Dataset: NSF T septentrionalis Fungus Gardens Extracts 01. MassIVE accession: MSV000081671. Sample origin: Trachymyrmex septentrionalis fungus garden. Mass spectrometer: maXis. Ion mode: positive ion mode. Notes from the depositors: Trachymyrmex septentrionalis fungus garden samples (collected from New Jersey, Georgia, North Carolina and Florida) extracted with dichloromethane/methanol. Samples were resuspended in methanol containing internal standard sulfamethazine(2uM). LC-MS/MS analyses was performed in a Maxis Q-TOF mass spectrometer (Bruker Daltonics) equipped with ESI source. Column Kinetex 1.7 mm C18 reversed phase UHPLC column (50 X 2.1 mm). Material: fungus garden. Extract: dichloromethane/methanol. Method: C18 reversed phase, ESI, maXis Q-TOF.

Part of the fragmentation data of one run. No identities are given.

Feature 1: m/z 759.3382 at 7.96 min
m/z 184.071 (2) m/z 191.142 (2) m/z 211.131 (2) m/z 236.055 (2) m/z 283.259 (3) m/z 297.285 (2) m/z 311.296 (13) m/z 312.306 (4) m/z 325.133 (2) m/z 356.124 (2) m/z 367.933 (3) m/z 377.215 (2) m/z 413.134 (2) m/z 541.308 (2) m/z 601.920 (2) m/z 723.364 (11) m/z 724.372 (7) m/z 724.579 (2) m/z 735.329 (2) m/z 756.633 (4) m/z 757.463 (2) m/z 759.339 (100)

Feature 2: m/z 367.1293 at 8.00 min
m/z 190.070 (2) m/z 194.011 (3) m/z 202.156 (2) m/z 223.045 (10) m/z 224.051 (100) m/z 225.058 (10) m/z 226.046 (6) m/z 256.298 (2) m/z 284.302 (3)

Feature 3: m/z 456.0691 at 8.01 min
m/z 179.994 (22) m/z 181.001 (8) m/z 182.009 (7) m/z 191.992 (15) m/z 192.995 (2) m/z 207.004 (94) m/z 208.009 (15) m/z 209.001 (8) m/z 228.085 (6) m/z 255.094 (32) m/z 256.101 (13) m/z 257.111 (6) m/z 272.056 (36) m/z 273.060 (6) m/z 289.083 (100) m/z 290.086 (24) m/z 291.079 (6) m/z 312.991 (8)

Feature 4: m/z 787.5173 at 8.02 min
m/z 225.123 (1) m/z 275.995 (1) m/z 307.261 (2) m/z 308.265 (4) m/z 311.294 (2) m/z 312.298 (2) m/z 337.120 (1) m/z 337.161 (1) m/z 478.047 (3) m/z 489.176 (1) m/z 497.345 (1) m/z 504.147 (1) m/z 563.457 (1) m/z 691.484 (2) m/z 692.515 (2) m/z 705.161 (1) m/z 714.172 (1) m/z 772.820 (1) m/z 777.099 (1) m/z 785.123 (1) m/z 785.540 (2) m/z 787.517 (100)

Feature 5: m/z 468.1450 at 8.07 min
m/z 209.099 (3) m/z 211.147 (3) m/z 223.111 (6) m/z 253.196 (10) m/z 254.199 (2) m/z 260.021 (10) m/z 286.034 (10) m/z 287.033 (2) m/z 287.142 (19) m/z 288.148 (5) m/z 311.294 (14) m/z 312.050 (7) m/z 312.298 (3) m/z 328.319 (3) m/z 364.082 (100) m/z 365.086 (23) m/z 366.080 (7) m/z 368.352 (32) m/z 369.353 (5) m/z 390.097 (8) m/z 391.103 (3) m/z 468.146 (71)

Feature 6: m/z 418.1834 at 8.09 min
m/z 175.112 (4) m/z 176.117 (2) m/z 191.143 (56) m/z 192.147 (18) m/z 193.151 (4) m/z 205.071 (2) m/z 213.175 (2) m/z 224.049 (2) m/z 228.047 (6) m/z 240.083 (6) m/z 244.120 (2) m/z 259.242 (2) m/z 268.078 (11) m/z 284.140 (3) m/z 284.189 (2) m/z 289.160 (2) m/z 306.024 (2) m/z 360.241 (2) m/z 397.228 (4) m/z 400.202 (3) m/z 404.926 (2) m/z 418.183 (100)

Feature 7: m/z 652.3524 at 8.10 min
m/z 225.100 (13) m/z 225.130 (15) m/z 268.105 (38) m/z 269.112 (9) m/z 283.262 (24) m/z 307.264 (100) m/z 308.269 (25) m/z 330.147 (30) m/z 345.120 (10) m/z 350.186 (69) m/z 351.189 (15) m/z 362.152 (8) m/z 423.204 (9) m/z 434.209 (29) m/z 435.214 (10) m/z 444.221 (8) m/z 449.186 (8) m/z 450.188 (7) m/z 466.211 (23) m/z 548.291 (42) m/z 549.293 (13) m/z 652.346 (8)

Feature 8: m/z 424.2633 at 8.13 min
m/z 170.987 (3) m/z 171.025 (4) m/z 196.104 (3) m/z 218.047 (3) m/z 223.113 (18) m/z 225.126 (14) m/z 232.119 (3) m/z 247.012 (6) m/z 251.144 (100) m/z 251.192 (3) m/z 252.148 (15) m/z 253.146 (4) m/z 268.076 (3) m/z 286.047 (3) m/z 301.157 (8) m/z 329.188 (25) m/z 330.162 (4) m/z 330.196 (4) m/z 344.103 (3) m/z 409.362 (4) m/z 421.354 (3) m/z 422.372 (4)

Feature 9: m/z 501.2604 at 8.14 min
m/z 174.133 (10) m/z 187.079 (15) m/z 217.189 (12) m/z 224.100 (13) m/z 245.111 (12) m/z 251.073 (12) m/z 266.205 (12) m/z 270.114 (12) m/z 306.250 (12) m/z 307.264 (56) m/z 308.277 (18) m/z 328.195 (11) m/z 337.207 (10) m/z 353.198 (10) m/z 356.046 (12) m/z 398.229 (12) m/z 435.322 (10) m/z 454.353 (10) m/z 461.163 (28) m/z 463.171 (10) m/z 499.385 (17) m/z 501.263 (100)

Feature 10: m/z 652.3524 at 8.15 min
m/z 205.161 (10) m/z 225.126 (19) m/z 268.106 (40) m/z 283.263 (11) m/z 307.261 (36) m/z 308.264 (10) m/z 330.148 (23) m/z 350.185 (39) m/z 353.025 (19) m/z 354.189 (9) m/z 393.087 (15) m/z 409.081 (25) m/z 434.220 (11) m/z 444.230 (10) m/z 466.210 (28) m/z 485.108 (27) m/z 541.172 (57) m/z 542.182 (22) m/z 548.282 (46) m/z 597.241 (100) m/z 598.247 (40) m/z 599.244 (12)

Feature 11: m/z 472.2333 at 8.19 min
m/z 167.993 (100) m/z 169.000 (13) m/z 181.155 (14) m/z 183.121 (9) m/z 189.165 (12) m/z 224.020 (24) m/z 224.147 (10) m/z 231.139 (10) m/z 236.017 (23) m/z 265.130 (29) m/z 269.242 (9) m/z 281.146 (9) m/z 297.096 (12) m/z 304.084 (13) m/z 304.213 (9) m/z 307.184 (11) m/z 312.300 (16) m/z 330.323 (11) m/z 339.140 (18) m/z 369.358 (17) m/z 370.360 (12) m/z 454.213 (15)

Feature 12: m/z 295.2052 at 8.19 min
m/z 165.067 (6) m/z 173.094 (10) m/z 175.111 (11) m/z 177.087 (10) m/z 189.099 (12) m/z 189.125 (12) m/z 194.081 (12) m/z 199.147 (10) m/z 205.097 (7) m/z 206.071 (11) m/z 209.104 (20) m/z 210.103 (10) m/z 214.217 (100) m/z 217.158 (23) m/z 217.220 (8) m/z 224.117 (7) m/z 240.146 (9) m/z 295.205 (83)

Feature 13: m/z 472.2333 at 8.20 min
m/z 167.992 (100) m/z 173.134 (17) m/z 181.118 (20) m/z 190.025 (17) m/z 193.155 (16) m/z 207.005 (19) m/z 212.157 (22) m/z 215.078 (18) m/z 221.001 (19) m/z 231.101 (17) m/z 236.014 (18) m/z 265.125 (16) m/z 298.180 (17) m/z 303.097 (19) m/z 307.267 (14) m/z 309.170 (16) m/z 311.292 (19) m/z 313.294 (17) m/z 324.211 (18) m/z 370.360 (14) m/z 385.209 (19) m/z 447.378 (14)

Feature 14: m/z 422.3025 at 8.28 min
m/z 167.997 (12) m/z 171.139 (13) m/z 230.181 (14) m/z 249.132 (26) m/z 275.134 (22) m/z 282.284 (23) m/z 283.278 (34) m/z 285.249 (17) m/z 302.117 (14) m/z 309.156 (13) m/z 313.144 (12) m/z 320.112 (14) m/z 327.174 (72) m/z 328.131 (13) m/z 328.173 (18) m/z 329.182 (14) m/z 342.154 (31) m/z 380.184 (15) m/z 402.309 (12) m/z 404.296 (53) m/z 405.309 (19) m/z 422.300 (100)

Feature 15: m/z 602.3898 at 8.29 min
m/z 185.081 (11) m/z 211.130 (18) m/z 225.093 (17) m/z 226.098 (10) m/z 229.144 (24) m/z 239.144 (64) m/z 240.147 (16) m/z 339.175 (8) m/z 357.191 (12) m/z 364.079 (7) m/z 365.083 (9) m/z 404.110 (8) m/z 406.200 (7) m/z 413.216 (100) m/z 414.217 (33) m/z 431.224 (30) m/z 435.234 (12) m/z 498.158 (11) m/z 570.849 (7) m/z 585.364 (64) m/z 586.369 (36) m/z 587.357 (10)

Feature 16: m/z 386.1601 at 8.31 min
m/z 167.992 (13) m/z 168.990 (4) m/z 170.079 (4) m/z 180.062 (3) m/z 181.115 (3) m/z 182.155 (4) m/z 187.146 (4) m/z 205.095 (3) m/z 208.022 (3) m/z 215.179 (3) m/z 260.019 (85) m/z 260.204 (4) m/z 261.021 (14) m/z 262.020 (4) m/z 302.234 (3) m/z 311.235 (3) m/z 322.115 (2) m/z 341.196 (2) m/z 359.128 (4) m/z 383.314 (4) m/z 384.317 (11) m/z 386.160 (100)

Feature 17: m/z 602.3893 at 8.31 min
m/z 211.132 (15) m/z 224.124 (7) m/z 229.140 (14) m/z 239.143 (96) m/z 240.154 (12) m/z 246.018 (6) m/z 300.055 (8) m/z 357.190 (17) m/z 358.191 (7) m/z 364.082 (9) m/z 404.113 (16) m/z 406.194 (15) m/z 413.216 (100) m/z 414.220 (41) m/z 421.230 (8) m/z 431.230 (15) m/z 435.228 (17) m/z 439.179 (10) m/z 498.145 (8) m/z 585.364 (49) m/z 586.372 (39) m/z 587.362 (7)

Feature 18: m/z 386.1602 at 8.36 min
m/z 167.996 (10) m/z 169.005 (4) m/z 187.155 (6) m/z 194.072 (5) m/z 201.156 (4) m/z 213.162 (5) m/z 215.171 (4) m/z 219.066 (6) m/z 225.165 (7) m/z 234.234 (5) m/z 236.059 (4) m/z 253.120 (5) m/z 260.020 (100) m/z 260.191 (5) m/z 261.023 (18) m/z 261.154 (4) m/z 262.025 (16) m/z 262.077 (4) m/z 269.158 (5) m/z 285.145 (4) m/z 384.326 (20) m/z 386.159 (96)

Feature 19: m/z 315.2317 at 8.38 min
m/z 173.099 (15) m/z 173.140 (20) m/z 179.090 (15) m/z 181.106 (24) m/z 182.105 (48) m/z 185.131 (53) m/z 195.122 (31) m/z 197.130 (17) m/z 198.136 (29) m/z 199.108 (16) m/z 199.152 (76) m/z 208.127 (29) m/z 213.162 (61) m/z 223.152 (58) m/z 224.151 (17) m/z 225.168 (55) m/z 241.160 (26) m/z 253.197 (100) m/z 254.197 (15) m/z 255.210 (52) m/z 265.198 (21) m/z 315.234 (76)

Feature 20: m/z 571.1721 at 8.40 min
m/z 170.120 (3) m/z 175.106 (3) m/z 177.092 (4) m/z 185.025 (3) m/z 187.036 (3) m/z 191.148 (4) m/z 244.017 (3) m/z 244.132 (5) m/z 281.131 (4) m/z 323.063 (3) m/z 377.046 (12) m/z 378.038 (3) m/z 379.046 (3) m/z 384.204 (3) m/z 399.027 (33) m/z 400.026 (8) m/z 401.031 (4) m/z 403.116 (3) m/z 404.186 (58) m/z 405.190 (13) m/z 456.269 (3) m/z 571.170 (100)

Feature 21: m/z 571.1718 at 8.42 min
m/z 186.083 (4) m/z 216.137 (4) m/z 235.053 (10) m/z 267.082 (4) m/z 267.186 (5) m/z 270.177 (4) m/z 331.222 (5) m/z 335.130 (4) m/z 369.163 (5) m/z 377.045 (16) m/z 378.051 (4) m/z 379.038 (4) m/z 399.028 (35) m/z 399.228 (4) m/z 400.030 (19) m/z 401.026 (9) m/z 401.062 (4) m/z 404.188 (52) m/z 405.182 (5) m/z 406.203 (4) m/z 532.305 (4) m/z 571.175 (100)

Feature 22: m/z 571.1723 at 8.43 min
m/z 207.009 (1) m/z 232.041 (1) m/z 235.059 (1) m/z 244.013 (3) m/z 281.129 (1) m/z 281.158 (1) m/z 295.192 (2) m/z 313.207 (2) m/z 331.209 (2) m/z 369.163 (2) m/z 377.044 (14) m/z 379.041 (2) m/z 399.026 (38) m/z 400.028 (6) m/z 401.020 (6) m/z 404.187 (37) m/z 405.191 (7) m/z 406.189 (2) m/z 551.517 (1) m/z 569.354 (2) m/z 569.532 (9) m/z 571.173 (100)

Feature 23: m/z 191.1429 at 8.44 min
m/z 175.108 (47) m/z 177.145 (5) m/z 191.146 (100)

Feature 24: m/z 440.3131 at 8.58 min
m/z 168.008 (9) m/z 170.022 (9) m/z 188.067 (27) m/z 189.077 (8) m/z 214.120 (9) m/z 215.146 (11) m/z 218.003 (9) m/z 219.016 (9) m/z 247.169 (8) m/z 252.152 (10) m/z 256.168 (22) m/z 257.174 (25) m/z 271.191 (32) m/z 272.199 (23) m/z 357.234 (8) m/z 381.112 (12) m/z 382.112 (18) m/z 383.113 (12) m/z 437.160 (19) m/z 438.170 (64) m/z 438.407 (14) m/z 440.313 (100)

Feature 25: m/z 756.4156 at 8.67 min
m/z 225.100 (21) m/z 225.124 (24) m/z 251.144 (11) m/z 268.107 (57) m/z 329.191 (23) m/z 350.185 (66) m/z 351.192 (19) m/z 423.202 (35) m/z 424.207 (11) m/z 434.215 (23) m/z 449.182 (18) m/z 466.212 (47) m/z 467.214 (26) m/z 527.272 (12) m/z 548.287 (46) m/z 549.290 (28) m/z 570.273 (23) m/z 571.280 (14) m/z 652.349 (100) m/z 653.355 (53) m/z 654.361 (28) m/z 711.951 (14)

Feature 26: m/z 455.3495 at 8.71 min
m/z 174.072 (7) m/z 188.113 (7) m/z 191.145 (5) m/z 209.150 (6) m/z 227.179 (5) m/z 229.147 (4) m/z 233.189 (13) m/z 234.196 (8) m/z 236.141 (7) m/z 239.144 (5) m/z 257.152 (6) m/z 260.019 (5) m/z 263.246 (5) m/z 269.229 (5) m/z 271.111 (4) m/z 276.191 (5) m/z 294.055 (7) m/z 359.316 (5) m/z 436.241 (5) m/z 437.343 (25) m/z 438.343 (9) m/z 455.348 (100)

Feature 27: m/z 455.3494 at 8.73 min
m/z 167.993 (8) m/z 196.860 (8) m/z 210.137 (7) m/z 213.981 (6) m/z 214.146 (8) m/z 215.177 (7) m/z 233.202 (9) m/z 239.142 (7) m/z 255.087 (6) m/z 263.231 (6) m/z 289.090 (9) m/z 293.121 (6) m/z 294.099 (6) m/z 314.209 (6) m/z 315.192 (6) m/z 319.033 (7) m/z 322.170 (7) m/z 361.313 (9) m/z 371.235 (6) m/z 437.339 (20) m/z 438.346 (6) m/z 455.349 (100)

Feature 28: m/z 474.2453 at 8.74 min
m/z 173.134 (5) m/z 174.137 (2) m/z 191.142 (78) m/z 191.184 (3) m/z 192.147 (6) m/z 193.151 (2) m/z 225.129 (9) m/z 268.078 (4) m/z 284.112 (4) m/z 324.138 (5) m/z 375.325 (3) m/z 418.181 (100) m/z 419.187 (26) m/z 420.191 (5) m/z 474.246 (98)

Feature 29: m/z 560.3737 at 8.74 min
m/z 173.133 (100) m/z 174.136 (26) m/z 185.132 (36) m/z 186.137 (11) m/z 203.105 (5) m/z 207.110 (6) m/z 235.096 (5) m/z 255.210 (4) m/z 257.223 (5) m/z 278.176 (37) m/z 279.182 (6) m/z 312.296 (6) m/z 362.319 (6) m/z 375.061 (5) m/z 394.091 (6) m/z 395.217 (6) m/z 441.283 (5) m/z 467.397 (6) m/z 479.120 (24) m/z 480.122 (8) m/z 524.326 (5) m/z 557.403 (7)

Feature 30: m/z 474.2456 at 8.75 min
m/z 173.131 (8) m/z 174.132 (4) m/z 191.143 (86) m/z 192.146 (13) m/z 225.128 (7) m/z 267.171 (2) m/z 268.079 (9) m/z 281.189 (4) m/z 284.106 (5) m/z 309.214 (3) m/z 324.141 (7) m/z 375.325 (6) m/z 418.183 (100) m/z 419.187 (28) m/z 420.181 (5) m/z 474.245 (80)

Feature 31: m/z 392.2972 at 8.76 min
m/z 181.104 (55) m/z 182.106 (11) m/z 195.117 (6) m/z 197.101 (4) m/z 205.105 (5) m/z 223.111 (7) m/z 225.206 (5) m/z 231.209 (4) m/z 235.112 (4) m/z 250.173 (6) m/z 261.217 (5) m/z 265.194 (6) m/z 275.181 (13) m/z 275.210 (9) m/z 276.185 (5) m/z 292.219 (5) m/z 293.195 (100) m/z 294.203 (7) m/z 314.164 (7) m/z 347.316 (4) m/z 373.287 (4) m/z 392.292 (13)

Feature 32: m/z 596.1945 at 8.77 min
m/z 169.101 (10) m/z 191.144 (38) m/z 223.141 (20) m/z 239.144 (22) m/z 241.197 (11) m/z 269.151 (12) m/z 279.173 (27) m/z 281.158 (13) m/z 297.279 (19) m/z 298.309 (67) m/z 311.154 (14) m/z 383.219 (11) m/z 384.229 (13) m/z 446.090 (60) m/z 447.092 (21) m/z 448.089 (17) m/z 540.136 (22) m/z 542.127 (19) m/z 581.343 (18) m/z 582.351 (12) m/z 593.513 (10) m/z 596.196 (100)

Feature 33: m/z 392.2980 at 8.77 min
m/z 181.106 (100) m/z 184.979 (12) m/z 195.119 (83) m/z 204.095 (12) m/z 209.126 (12) m/z 211.115 (16) m/z 216.894 (15) m/z 219.121 (13) m/z 221.132 (12) m/z 264.267 (13) m/z 265.084 (11) m/z 265.203 (14) m/z 266.204 (11) m/z 293.194 (74) m/z 294.193 (33) m/z 325.132 (11) m/z 340.219 (15) m/z 345.159 (12) m/z 374.191 (13) m/z 374.217 (12) m/z 390.300 (12) m/z 390.376 (18)

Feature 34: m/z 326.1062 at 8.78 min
m/z 165.983 (8) m/z 166.980 (5) m/z 167.997 (2) m/z 168.986 (2) m/z 190.126 (2) m/z 198.182 (2) m/z 199.965 (100) m/z 200.971 (7) m/z 201.202 (2) m/z 201.966 (9) m/z 241.213 (2) m/z 242.247 (68) m/z 243.250 (23) m/z 244.258 (3) m/z 246.092 (2) m/z 260.267 (2) m/z 324.326 (11)

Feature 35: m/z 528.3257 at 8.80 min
m/z 193.049 (39) m/z 207.076 (23) m/z 237.204 (21) m/z 251.058 (24) m/z 253.114 (25) m/z 255.069 (21) m/z 287.218 (17) m/z 311.292 (100) m/z 312.291 (22) m/z 313.314 (15) m/z 330.110 (18) m/z 355.197 (20) m/z 360.337 (16) m/z 397.260 (15) m/z 412.354 (16) m/z 441.793 (16) m/z 447.388 (18) m/z 465.276 (16) m/z 510.336 (21) m/z 511.357 (17) m/z 525.365 (20) m/z 526.404 (18)

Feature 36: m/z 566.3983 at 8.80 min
m/z 191.144 (38) m/z 218.152 (9) m/z 219.018 (9) m/z 230.081 (10) m/z 239.144 (56) m/z 240.144 (16) m/z 253.166 (12) m/z 270.280 (8) m/z 274.123 (8) m/z 295.205 (100) m/z 296.206 (19) m/z 324.202 (9) m/z 327.236 (9) m/z 351.266 (16) m/z 352.268 (14) m/z 361.146 (8) m/z 370.262 (8) m/z 462.148 (9) m/z 465.183 (9) m/z 481.253 (8) m/z 520.254 (8) m/z 547.397 (8)

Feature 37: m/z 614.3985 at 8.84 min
m/z 175.146 (5) m/z 191.143 (38) m/z 239.141 (58) m/z 240.148 (20) m/z 265.155 (12) m/z 265.256 (5) m/z 293.154 (7) m/z 295.205 (100) m/z 296.211 (19) m/z 321.217 (5) m/z 340.218 (5) m/z 343.207 (58) m/z 344.212 (8) m/z 370.215 (6) m/z 399.269 (50) m/z 400.270 (11) m/z 447.268 (28) m/z 448.132 (7) m/z 448.278 (5) m/z 611.390 (6) m/z 612.337 (5) m/z 612.425 (7)

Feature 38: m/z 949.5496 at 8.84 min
m/z 193.121 (2) m/z 266.171 (2) m/z 311.293 (10) m/z 312.296 (4) m/z 313.276 (3) m/z 361.308 (6) m/z 362.308 (4) m/z 371.216 (2) m/z 407.218 (2) m/z 457.270 (2) m/z 523.503 (2) m/z 545.446 (2) m/z 582.385 (2) m/z 605.309 (2) m/z 666.449 (2) m/z 686.396 (3) m/z 704.449 (2) m/z 759.489 (2) m/z 807.498 (2) m/z 901.531 (2) m/z 947.551 (2) m/z 949.551 (100)

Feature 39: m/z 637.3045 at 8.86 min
m/z 215.142 (2) m/z 223.097 (1) m/z 226.104 (1) m/z 229.165 (1) m/z 240.045 (1) m/z 255.213 (1) m/z 271.199 (2) m/z 390.248 (1) m/z 393.084 (2) m/z 449.147 (28) m/z 450.160 (6) m/z 473.265 (3) m/z 485.310 (2) m/z 521.326 (1) m/z 526.181 (2) m/z 567.264 (2) m/z 581.244 (17) m/z 582.257 (3) m/z 583.257 (2) m/z 635.357 (2) m/z 635.415 (1) m/z 637.305 (100)

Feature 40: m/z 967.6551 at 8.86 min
m/z 179.101 (4) m/z 202.967 (3) m/z 230.083 (4) m/z 245.087 (4) m/z 256.156 (3) m/z 273.078 (3) m/z 311.292 (9) m/z 312.239 (4) m/z 312.300 (8) m/z 356.316 (7) m/z 361.310 (11) m/z 362.307 (5) m/z 378.892 (4) m/z 387.281 (3) m/z 475.272 (3) m/z 560.250 (4) m/z 582.247 (3) m/z 583.262 (4) m/z 638.281 (4) m/z 647.341 (4) m/z 965.560 (4) m/z 967.654 (100)

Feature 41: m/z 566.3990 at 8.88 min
m/z 191.143 (100) m/z 192.146 (12) m/z 217.158 (5) m/z 239.144 (86) m/z 240.147 (21) m/z 243.182 (6) m/z 246.148 (5) m/z 253.135 (6) m/z 265.154 (9) m/z 267.132 (7) m/z 295.208 (11) m/z 296.209 (10) m/z 337.205 (5) m/z 351.267 (25) m/z 352.267 (7) m/z 399.270 (71) m/z 400.276 (18) m/z 401.254 (11) m/z 415.265 (8) m/z 416.271 (6) m/z 547.336 (6) m/z 566.393 (8)

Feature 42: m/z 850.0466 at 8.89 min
m/z 189.162 (3) m/z 289.249 (2) m/z 361.309 (6) m/z 362.345 (7) m/z 373.209 (3) m/z 375.284 (4) m/z 376.324 (3) m/z 385.308 (3) m/z 416.170 (3) m/z 552.359 (2) m/z 560.396 (3) m/z 599.794 (3) m/z 614.856 (3) m/z 618.259 (3) m/z 748.148 (3) m/z 770.493 (3) m/z 789.477 (2) m/z 794.354 (3) m/z 803.989 (3) m/z 808.002 (100) m/z 809.005 (20) m/z 809.993 (3)

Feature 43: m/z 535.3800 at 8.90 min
m/z 177.091 (22) m/z 191.108 (17) m/z 203.107 (17) m/z 204.080 (20) m/z 205.120 (14) m/z 243.176 (32) m/z 245.193 (100) m/z 247.189 (14) m/z 250.070 (17) m/z 315.232 (14) m/z 329.250 (30) m/z 349.220 (19) m/z 367.230 (89) m/z 368.235 (20) m/z 371.294 (28) m/z 379.230 (32) m/z 381.248 (34) m/z 393.247 (44) m/z 399.255 (73) m/z 400.263 (24) m/z 401.259 (22) m/z 411.255 (60)

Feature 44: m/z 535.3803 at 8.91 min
m/z 175.074 (27) m/z 177.090 (77) m/z 187.113 (22) m/z 191.108 (36) m/z 203.103 (20) m/z 243.177 (26) m/z 245.194 (100) m/z 257.198 (34) m/z 315.229 (26) m/z 329.249 (75) m/z 361.222 (29) m/z 367.228 (97) m/z 368.232 (50) m/z 379.230 (49) m/z 381.241 (84) m/z 382.239 (25) m/z 399.254 (97) m/z 400.251 (20) m/z 401.260 (21) m/z 411.258 (100) m/z 533.278 (33) m/z 533.409 (24)

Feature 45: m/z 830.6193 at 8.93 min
m/z 229.136 (2) m/z 283.254 (2) m/z 311.294 (100) m/z 312.299 (10) m/z 343.197 (2) m/z 355.322 (3) m/z 641.358 (6) m/z 642.350 (3) m/z 659.364 (4) m/z 691.434 (3) m/z 786.484 (2) m/z 813.494 (10) m/z 814.504 (7) m/z 827.966 (3) m/z 828.461 (2) m/z 828.627 (2)

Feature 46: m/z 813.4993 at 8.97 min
m/z 211.136 (12) m/z 213.158 (5) m/z 229.142 (21) m/z 230.154 (5) m/z 312.301 (7) m/z 347.209 (5) m/z 357.191 (10) m/z 357.221 (7) m/z 361.313 (8) m/z 405.342 (5) m/z 413.215 (18) m/z 414.215 (6) m/z 457.275 (10) m/z 458.283 (7) m/z 641.355 (28) m/z 642.358 (14) m/z 659.357 (12) m/z 731.472 (5) m/z 809.464 (6) m/z 811.376 (5) m/z 811.529 (9) m/z 813.496 (100)

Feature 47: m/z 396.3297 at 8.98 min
m/z 173.095 (11) m/z 180.185 (9) m/z 190.167 (12) m/z 194.151 (13) m/z 206.204 (10) m/z 209.121 (11) m/z 210.182 (15) m/z 213.131 (18) m/z 218.102 (9) m/z 221.227 (11) m/z 236.236 (13) m/z 240.090 (12) m/z 245.228 (60) m/z 263.233 (24) m/z 279.207 (14) m/z 280.212 (9) m/z 284.144 (9) m/z 298.218 (10) m/z 312.324 (10) m/z 354.160 (12) m/z 362.342 (100) m/z 363.345 (17)

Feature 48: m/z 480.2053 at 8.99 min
m/z 207.120 (6) m/z 225.131 (13) m/z 226.133 (4) m/z 239.147 (3) m/z 243.142 (5) m/z 257.156 (4) m/z 261.216 (2) m/z 267.213 (4) m/z 270.113 (3) m/z 277.198 (2) m/z 280.232 (2) m/z 295.208 (100) m/z 296.212 (27) m/z 313.220 (32) m/z 314.221 (7) m/z 315.218 (2) m/z 316.009 (4) m/z 398.213 (31) m/z 399.219 (7)

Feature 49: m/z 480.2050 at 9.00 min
m/z 177.163 (6) m/z 189.165 (7) m/z 193.106 (4) m/z 207.119 (10) m/z 225.129 (20) m/z 226.129 (5) m/z 243.139 (4) m/z 257.153 (9) m/z 259.241 (6) m/z 270.113 (8) m/z 277.196 (6) m/z 279.232 (6) m/z 295.209 (100) m/z 296.213 (18) m/z 297.213 (5) m/z 313.217 (25) m/z 314.222 (6) m/z 315.228 (4) m/z 316.002 (4) m/z 398.217 (31) m/z 399.225 (4) m/z 400.214 (4)

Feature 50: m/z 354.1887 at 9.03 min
m/z 125.929 (1) m/z 203.180 (1) m/z 228.049 (32) m/z 229.050 (4) m/z 230.052 (1) m/z 230.090 (1) m/z 234.185 (1) m/z 241.055 (1) m/z 242.105 (1) m/z 245.046 (1) m/z 255.113 (2) m/z 259.209 (1) m/z 268.079 (13) m/z 269.082 (5) m/z 270.091 (1) m/z 282.088 (2) m/z 283.107 (2) m/z 284.114 (1) m/z 298.120 (1) m/z 301.074 (1) m/z 315.095 (1) m/z 354.189 (100)

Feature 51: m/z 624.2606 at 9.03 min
m/z 177.140 (9) m/z 189.050 (9) m/z 228.067 (20) m/z 231.166 (9) m/z 232.096 (8) m/z 244.044 (65) m/z 262.055 (100) m/z 262.143 (9) m/z 266.139 (14) m/z 298.305 (13) m/z 308.146 (36) m/z 339.986 (17) m/z 341.111 (9) m/z 367.261 (9) m/z 383.196 (8) m/z 456.180 (8) m/z 526.484 (8) m/z 576.452 (8) m/z 621.360 (18) m/z 622.031 (17) m/z 622.309 (12) m/z 622.376 (10)

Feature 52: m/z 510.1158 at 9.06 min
m/z 167.995 (14) m/z 176.143 (55) m/z 177.150 (11) m/z 202.067 (8) m/z 206.101 (9) m/z 208.119 (7) m/z 227.062 (9) m/z 228.066 (13) m/z 235.052 (5) m/z 251.049 (10) m/z 261.050 (36) m/z 310.149 (38) m/z 311.155 (8) m/z 312.153 (9) m/z 313.301 (9) m/z 343.129 (100) m/z 344.131 (23) m/z 345.128 (9) m/z 469.273 (4) m/z 507.390 (6) m/z 508.212 (5) m/z 508.389 (4)

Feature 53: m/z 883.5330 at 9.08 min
m/z 309.275 (4) m/z 311.291 (3) m/z 335.208 (3) m/z 361.311 (3) m/z 386.339 (3) m/z 415.173 (4) m/z 471.245 (4) m/z 563.368 (3) m/z 575.318 (3) m/z 581.247 (3) m/z 582.240 (2) m/z 638.303 (4) m/z 643.415 (2) m/z 655.431 (3) m/z 809.929 (3) m/z 843.980 (2) m/z 879.575 (3) m/z 880.583 (4) m/z 880.621 (2) m/z 881.521 (3) m/z 881.582 (3) m/z 883.534 (100)

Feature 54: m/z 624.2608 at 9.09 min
m/z 223.058 (31) m/z 223.086 (16) m/z 225.039 (18) m/z 228.068 (30) m/z 244.048 (22) m/z 245.072 (14) m/z 266.142 (53) m/z 267.008 (14) m/z 268.976 (23) m/z 281.049 (28) m/z 285.008 (22) m/z 299.067 (53) m/z 303.024 (19) m/z 341.019 (35) m/z 355.070 (100) m/z 359.035 (28) m/z 365.199 (17) m/z 469.309 (41) m/z 622.011 (22) m/z 622.034 (23) m/z 622.409 (26) m/z 622.513 (16)

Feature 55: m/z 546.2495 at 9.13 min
m/z 189.125 (2) m/z 191.143 (3) m/z 201.127 (2) m/z 231.174 (100) m/z 232.178 (19) m/z 293.172 (4) m/z 323.203 (3) m/z 379.271 (2) m/z 490.186 (15) m/z 491.185 (3) m/z 533.340 (4) m/z 534.347 (2) m/z 546.248 (28)

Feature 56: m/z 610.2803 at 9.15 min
m/z 217.162 (4) m/z 239.144 (7) m/z 282.164 (2) m/z 295.205 (100) m/z 296.209 (15) m/z 316.083 (9) m/z 356.117 (5) m/z 443.290 (3) m/z 444.296 (4) m/z 464.310 (2) m/z 513.199 (2) m/z 531.199 (2) m/z 554.216 (11) m/z 607.380 (2) m/z 610.279 (24)

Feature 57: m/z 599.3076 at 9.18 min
m/z 211.133 (100) m/z 236.129 (60) m/z 259.084 (39) m/z 291.074 (43) m/z 313.123 (33) m/z 321.123 (47) m/z 349.101 (38) m/z 364.165 (34) m/z 365.251 (33) m/z 369.126 (46) m/z 371.242 (44) m/z 377.298 (42) m/z 405.153 (33) m/z 431.126 (92) m/z 451.320 (45) m/z 454.404 (41) m/z 513.196 (55) m/z 531.205 (78) m/z 535.273 (33) m/z 596.345 (40) m/z 597.331 (62) m/z 597.570 (35)

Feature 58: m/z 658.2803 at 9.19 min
m/z 217.158 (11) m/z 237.131 (7) m/z 238.133 (4) m/z 279.174 (6) m/z 295.206 (100) m/z 296.208 (25) m/z 364.098 (4) m/z 387.230 (10) m/z 404.110 (36) m/z 413.247 (13) m/z 477.270 (5) m/z 483.348 (9) m/z 487.279 (10) m/z 488.283 (11) m/z 491.291 (16) m/z 492.296 (13) m/z 554.214 (9) m/z 555.225 (6) m/z 599.434 (9) m/z 600.441 (9) m/z 602.238 (6) m/z 658.283 (68)

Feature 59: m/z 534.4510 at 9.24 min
m/z 177.089 (30) m/z 189.093 (16) m/z 191.106 (18) m/z 203.106 (11) m/z 206.121 (5) m/z 217.123 (7) m/z 219.182 (5) m/z 228.179 (5) m/z 231.137 (6) m/z 234.154 (4) m/z 251.055 (9) m/z 261.053 (4) m/z 283.212 (6) m/z 289.210 (5) m/z 301.211 (4) m/z 343.301 (7) m/z 371.294 (100) m/z 372.298 (41) m/z 407.313 (4) m/z 481.348 (7) m/z 482.354 (5) m/z 519.399 (6)

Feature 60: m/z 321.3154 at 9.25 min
m/z 242.244 (100) m/z 258.059 (69) m/z 274.209 (99) m/z 280.024 (88) m/z 287.333 (29) m/z 304.297 (41)
